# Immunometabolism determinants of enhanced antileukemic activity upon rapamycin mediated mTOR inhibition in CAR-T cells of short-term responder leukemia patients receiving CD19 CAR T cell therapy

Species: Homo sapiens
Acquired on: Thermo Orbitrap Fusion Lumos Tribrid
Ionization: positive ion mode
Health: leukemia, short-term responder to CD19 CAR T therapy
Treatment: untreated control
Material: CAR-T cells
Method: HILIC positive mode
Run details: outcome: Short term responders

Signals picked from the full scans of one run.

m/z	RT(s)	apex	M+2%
127.0865	245	7.6e5	-
720.5533	245	1.6e5	-
99.0553	246	7.2e5	-
144.9751	246	2.7e5	-
254.0242	246	2.0e5	-
270.1450	246	1.8e5	-
146.9731	246	1.2e5	-
130.1590	247	9.9e5	-
123.9643	248	6.2e5	-
144.9867	248	4.7e5	-
86.0600	248	4.3e5	-
555.1765	248	1.3e5	-
324.2017	248	1.2e5	-
102.1233	249	2.0e5	-
139.1230	250	8.7e5	-
127.0865	250	7.6e5	-
81.0447	250	7.0e5	-
100.0757	250	6.9e5	-
97.0760	250	6.0e5	-
692.5584	250	1.9e5	-
214.9876	250	1.6e5	-
74.0980	250	1.4e5	-
102.1309	250	8.1e5	-
268.9234	250	3.4e5	-
144.9876	251	5.1e5	-
144.9877	251	4.2e5	-
266.9251	251	3.8e5	-
116.1069	251	2.8e5	-
139.1229	252	8.0e5	-
137.0790	252	5.7e5	-
228.2324	252	3.2e5	-
119.0684	252	2.8e5	-
81.0447	253	7.3e5	-
706.5377	253	7.2e5	-
99.0553	254	7.9e5	-
182.1289	254	1.2e5	-
127.0865	254	7.7e5	-
254.0243	254	1.7e5	-
153.1022	254	1.2e5	-
113.0709	255	5.2e5	-
707.5411	255	3.4e5	-
348.2016	255	1.2e5	-
87.0440	255	1.2e5	-
129.1022	256	1.2e5	-
153.0910	257	1.5e5	-
97.0760	257	6.6e5	-
142.1226	257	1.6e5	-
101.0598	257	1.5e5	-
183.1016	257	1.3e5	-
139.1229	258	7.0e5	-
139.9879	258	1.2e5	-
113.0709	258	4.8e5	-
117.1022	258	1.2e5	-
86.0600	259	1.1e6	-
218.1541	259	1.4e5	-
408.2229	259	1.2e5	-
665.4604	260	1.8e5	-
121.9661	260	1.3e6	-
99.0553	260	9.2e5	-
283.1037	261	1.2e5	-
144.9887	261	4.0e5	-
103.9553	262	1.4e6	-
127.0865	263	8.0e5	-
137.0458	263	2.9e5	-
452.3950	263	1.8e5	-
284.3313	263	1.2e5	-
113.0709	264	6.5e5	-
229.0200	264	1.2e5	-
103.1340	264	1.2e5	-
81.0447	265	8.0e5	-
167.1067	265	1.3e5	-
100.0757	265	7.0e5	-
84.0444	265	1.3e5	-
127.0865	266	1.0e6	-
272.1503	267	2.2e5	-
214.2529	267	1.9e5	-
102.1211	267	1.5e5	-
102.1312	267	7.5e5	-
113.0709	268	7.8e5	-
113.0457	268	3.3e5	-
274.9551	268	2.2e5	-
139.1229	270	7.5e5	-
121.9661	270	1.2e6	-
144.9850	270	3.7e5	-
151.0614	270	1.3e5	-
123.0916	270	1.2e5	-
702.2134	271	1.3e5	-
144.9878	271	4.5e5	-
123.9643	272	6.4e5	-
512.4154	272	1.3e5	-
237.1123	272	1.2e5	-
127.0865	272	1.1e6	-
102.1231	272	2.2e5	-
254.0242	272	1.6e5	-
103.1340	272	1.4e5	-
102.1309	273	7.6e5	-
101.0710	273	1.2e5	-
100.0757	274	6.6e5	-
238.1915	274	1.5e5	-
127.0865	274	1.2e6	-
139.1230	274	7.8e5	-
290.2146	277	1.2e5	-
250.1799	277	1.2e5	-
100.0757	277	7.3e5	-
282.2792	278	5.5e5	-
293.2225	278	1.3e5	-
144.9929	278	1.5e5	-
97.0760	279	5.7e5	-
300.2899	279	4.6e5	-
145.0971	279	2.7e5	-
75.0553	279	1.2e5	-
102.1234	279	2.7e5	-
283.2826	279	1.3e5	-
121.9661	280	1.3e6	-
99.0553	281	7.7e5	-
218.2115	281	1.4e5	-
107.0491	281	6.5e5	-
103.1339	281	1.6e5	-
100.0757	282	5.9e5	-
364.1423	282	2.2e5	-
121.9661	283	1.3e6	-
102.1235	283	2.7e5	-
182.1289	283	1.2e5	-
99.0553	285	8.6e5	-
75.0997	285	4.8e5	-
854.5687	286	1.8e5	-
167.1067	286	1.2e5	-
127.0865	286	9.8e5	-
148.0968	286	6.3e5	-
109.0760	286	2.0e5	-
141.0910	286	1.3e5	-
205.1699	286	1.2e5	-
430.3892	286	1.2e5	-
81.0447	288	7.2e5	-
200.1282	288	1.5e5	-
127.0865	288	9.7e5	-
100.0757	288	6.2e5	-
162.0662	288	1.6e5	-
198.1852	288	1.3e5	-
858.5990	289	2.9e5	-
346.1316	289	2.1e5	-
790.5742	289	2.7e5	-
864.6458	291	2.7e5	-
818.6054	291	2.2e5	-
127.0865	291	8.8e5	-
98.0601	291	1.2e5	-
99.0553	292	8.6e5	-
178.1227	292	1.8e5	-
819.6084	292	1.5e5	-
860.6144	293	2.9e5	-
856.5832	294	2.4e5	-
139.1229	295	7.7e5	-
178.2882	295	2.6e5	-
824.6520	295	2.2e5	-
863.6332	295	1.5e5	-
110.0212	295	1.2e5	-
99.0553	296	9.9e5	-
81.0447	296	7.6e5	-
830.5688	296	3.1e5	-
143.0816	296	2.3e5	-
103.1340	296	2.0e5	-
149.0709	296	1.4e5	-
148.1120	296	1.3e5	-
355.0700	296	4.0e5	-
861.6186	296	1.4e5	-
169.1335	296	1.2e5	-
766.5742	297	1.1e6	-
820.6207	297	5.1e5	-
822.6362	297	2.9e5	-
862.6293	297	2.7e5	-
865.6492	297	1.3e5	-
689.5588	297	1.3e5	-
231.1241	297	1.3e5	-
262.1915	299	1.2e5	-
121.9661	299	1.4e6	-
798.6346	299	4.4e5	-
821.6247	299	2.2e5	-
134.0964	299	1.8e5	-
832.5845	300	1.1e6	-
835.6036	300	8.8e5	-
147.9836	300	1.0e6	-
144.9889	300	5.0e5	-
233.9149	300	3.3e5	-
178.2870	300	2.3e5	-
146.9832	300	2.0e5	-
146.9869	300	1.9e5	-
144.9851	301	4.9e5	-
123.0916	301	1.3e5	-
127.0865	301	6.8e5	-
75.0997	301	5.5e5	-
870.6937	301	1.6e5	-
109.0648	302	1.5e5	-
837.6187	303	9.1e5	-
866.6602	303	1.4e5	-
343.2955	303	1.2e5	-
115.1229	304	3.0e5	-
270.2792	304	1.4e5	-
794.6052	304	1.2e6	-
102.1338	304	2.1e5	-
356.0703	304	1.2e5	-
81.0446	305	7.1e5	-
822.5987	305	2.2e5	-
297.0828	305	1.3e5	-
820.5825	305	1.2e5	-
792.5897	306	5.7e5	-
121.9661	307	1.1e6	-
99.0552	307	8.6e5	-
838.6297	308	1.0e6	-
103.1247	308	3.1e5	-
782.6044	308	1.9e5	-
570.4576	308	1.2e5	-
81.0447	309	7.9e5	-
87.0916	309	1.4e5	-
96.0443	309	1.2e5	-
119.0855	309	1.2e5	-
127.0502	309	1.2e5	-
99.0552	309	8.0e5	-
793.5934	309	3.7e5	-
799.6398	309	2.4e5	-
665.4606	309	1.4e5	-
770.6038	310	7.7e5	-
842.6620	310	4.1e5	-
775.5465	310	4.0e5	-
841.6495	310	2.8e5	-
89.8427	310	1.3e5	-
165.1021	310	1.3e5	-
373.0981	310	1.2e5	-
137.1073	310	1.2e5	-
139.1229	311	8.6e5	-
304.3002	311	1.4e5	-
336.2019	311	1.2e5	-
262.1916	311	1.6e5	-
512.4158	311	1.4e5	-
90.0666	311	1.2e5	-
774.5429	312	7.7e5	-
146.9832	312	1.9e5	-
826.6299	312	1.5e5	-
627.5344	312	1.3e5	-
127.0865	312	6.2e5	-
824.6144	312	1.8e5	-
758.6051	312	1.4e5	-
115.0695	313	6.4e5	-
843.6653	313	2.8e5	-
797.5875	313	2.3e5	-
107.0603	313	1.5e5	-
137.0709	313	1.5e5	-
79.0416	313	1.5e5	-
99.0552	314	8.8e5	-
123.9643	314	8.6e5	-
144.9892	314	4.7e5	-
144.9884	314	4.5e5	-
828.6460	314	1.6e5	-
792.5522	314	1.3e5	-
769.5935	315	1.4e6	-
742.5745	315	2.5e5	-
392.2925	315	1.7e5	-
364.1423	315	1.4e5	-
110.0212	315	1.2e5	-
780.5891	316	8.2e5	-
267.2068	316	2.1e5	-
802.6680	316	1.7e5	-
701.5591	316	1.3e5	-
100.0757	317	7.4e5	-
743.5777	317	1.5e5	-
99.0552	317	1.1e6	-
179.0353	317	3.0e5	-
230.0041	317	1.4e5	-
157.1335	317	1.3e5	-
157.9744	317	1.2e5	-
778.5735	318	1.3e6	-
773.6247	318	4.4e5	-
780.5528	318	3.9e5	-
104.9923	318	1.9e5	-
361.2737	318	1.9e5	-
217.0146	318	1.8e5	-
388.2543	318	1.8e5	-
609.5240	318	1.7e5	-
181.0333	318	1.6e5	-
258.2063	318	1.5e5	-
86.9521	318	1.3e5	-
105.9535	318	6.8e5	-
146.9872	318	2.1e5	-
373.0979	318	1.4e5	-
183.1017	318	1.2e5	-
102.1308	320	1.0e6	-
200.2373	320	2.1e5	-
430.3892	320	1.2e5	-
717.5616	320	2.9e5	-
611.5396	320	2.4e5	-
87.0634	320	1.9e5	-
87.0440	320	1.8e5	-
196.1808	320	1.3e5	-
751.5461	321	1.2e6	-
779.5775	321	7.0e5	-
299.0620	321	1.2e5	-
99.0553	321	1.1e6	-
284.3312	321	1.4e5	-
139.0754	321	1.2e5	-
800.6156	322	9.8e5	-
139.1229	322	8.6e5	-
738.5429	322	3.0e5	-
607.5093	322	1.3e5	-
772.6211	322	9.3e5	-
115.0695	322	8.9e5	-
115.0632	322	2.5e5	-
799.6028	322	1.9e5	-
72.0807	322	1.6e5	-
438.3790	323	2.5e5	-
364.2611	323	2.3e5	-
272.1857	323	1.9e5	-
242.2843	323	1.6e5	-
94.0651	323	1.5e5	-
716.5587	324	6.8e5	-
801.6191	324	4.7e5	-
817.6490	324	3.3e5	-
131.1624	324	2.2e5	-
739.5463	324	1.5e5	-
153.1386	324	1.3e5	-
247.1669	324	1.3e5	-
146.1175	324	7.7e5	-
764.5587	324	1.8e5	-
771.5723	324	1.4e5	-
99.0552	325	9.4e5	-
775.6405	325	4.8e5	-
798.5992	325	3.4e5	-
526.4313	325	2.1e5	-
178.2870	325	3.9e5	-
248.0590	325	1.4e5	-
802.6293	326	3.1e5	-
627.5351	326	1.7e5	-
452.3948	326	1.6e5	-
87.6241	326	1.6e5	-
87.5129	326	1.5e5	-
101.0710	326	1.2e5	-
140.1264	326	1.2e5	-
178.1226	327	1.3e5	-
147.9837	327	1.0e6	-
145.9792	327	4.3e5	-
87.3998	327	4.1e5	-
87.4015	327	2.2e5	-
165.1386	327	1.9e5	-
87.5114	327	1.8e5	-
199.1805	327	1.7e5	-
87.6254	327	1.5e5	-
168.9825	327	1.2e5	-
783.6100	328	1.4e5	-
512.4159	328	1.3e5	-
254.0179	328	1.3e5	-
740.5571	328	1.2e5	-
774.6367	328	1.2e6	-
131.9617	329	1.3e5	-
268.1041	329	7.7e5	-
484.2819	329	2.3e5	-
128.1070	329	1.4e5	-
749.5852	329	1.4e5	-
119.0855	329	1.4e5	-
144.9882	330	6.7e5	-
150.1124	330	1.4e5	-
184.1081	330	1.3e5	-
790.6220	331	1.4e6	-
583.5087	331	3.0e5	-
194.1176	331	1.5e5	-
143.0816	331	1.3e5	-
108.0808	331	1.5e5	-
844.6516	331	1.2e5	-
302.3056	332	2.1e5	-
129.1022	332	1.3e5	-
98.9842	332	2.5e5	-
424.3631	332	1.7e5	-
72.0807	332	1.4e5	-
105.9535	333	6.6e5	-
268.9233	333	4.2e5	-
584.5120	333	2.2e5	-
164.0068	333	2.0e5	-
100.1121	333	1.8e5	-
195.1381	333	1.5e5	-
218.1541	333	1.4e5	-
754.5717	333	8.9e5	-
129.0658	333	4.5e5	-
775.6029	334	8.6e5	-
496.4210	334	1.3e5	-
722.5108	334	4.4e5	-
782.6049	334	2.2e5	-
468.3894	334	1.8e5	-
139.0500	334	1.8e5	-
772.5840	335	1.1e6	-
100.0757	335	7.8e5	-
82.9560	335	1.6e5	-
81.0447	336	8.7e5	-
394.3525	336	1.8e5	-
274.1652	336	1.3e5	-
270.1451	336	1.2e5	-
344.2278	336	2.0e5	-
267.2069	336	1.6e5	-
754.5372	336	1.6e5	-
723.5142	337	1.4e5	-
153.1386	337	1.3e5	-
254.0178	337	1.2e5	-
178.2865	337	3.6e5	-
102.0913	338	4.4e5	-
